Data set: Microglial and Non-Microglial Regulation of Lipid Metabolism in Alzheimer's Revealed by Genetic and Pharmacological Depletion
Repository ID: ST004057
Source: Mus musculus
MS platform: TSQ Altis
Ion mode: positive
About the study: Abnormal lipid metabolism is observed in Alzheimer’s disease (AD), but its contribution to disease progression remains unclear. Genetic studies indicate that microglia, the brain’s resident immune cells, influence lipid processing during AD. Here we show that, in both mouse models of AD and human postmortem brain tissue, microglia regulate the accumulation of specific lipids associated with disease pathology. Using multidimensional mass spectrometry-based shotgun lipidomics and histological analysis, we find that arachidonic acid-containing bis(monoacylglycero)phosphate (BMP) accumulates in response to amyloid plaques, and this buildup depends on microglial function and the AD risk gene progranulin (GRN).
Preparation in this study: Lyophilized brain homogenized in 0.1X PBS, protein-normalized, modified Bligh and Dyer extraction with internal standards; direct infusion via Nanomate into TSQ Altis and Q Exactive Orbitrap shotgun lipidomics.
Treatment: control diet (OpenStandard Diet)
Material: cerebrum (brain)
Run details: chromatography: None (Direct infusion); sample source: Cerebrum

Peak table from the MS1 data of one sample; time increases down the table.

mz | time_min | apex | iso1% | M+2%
656.3 | 6.88 | 5.7e5 | - | -
662.4 | 6.88 | 5.2e5 | - | -
945.6 | 6.88 | 3.5e5 | 69 | -
912.6 | 6.88 | 2.9e5 | - | -
991.5 | 6.88 | 2.5e5 | - | -
938.6 | 6.88 | 2.5e5 | - | -
613.4 | 6.89 | 1.5e6 | - | -
609.3 | 6.89 | 1.2e6 | 54 | -
637.3 | 6.89 | 1.1e6 | 66 | -
690.5 | 6.89 | 5.2e5 | - | -
884.6 | 6.89 | 3.2e5 | - | -
965.5 | 6.89 | 3.1e5 | - | -
852.1 | 6.89 | 2.4e5 | - | -
879.3 | 6.89 | 2.1e5 | - | -
993.5 | 6.91 | 2.3e5 | - | -
932.1 | 6.91 | 2.0e5 | - | -
980.5 | 6.91 | 1.9e5 | - | -
937.2 | 6.91 | 1.2e5 | - | -
964.8 | 6.92 | 2.0e5 | - | -
933.7 | 6.95 | 4.0e5 | - | -
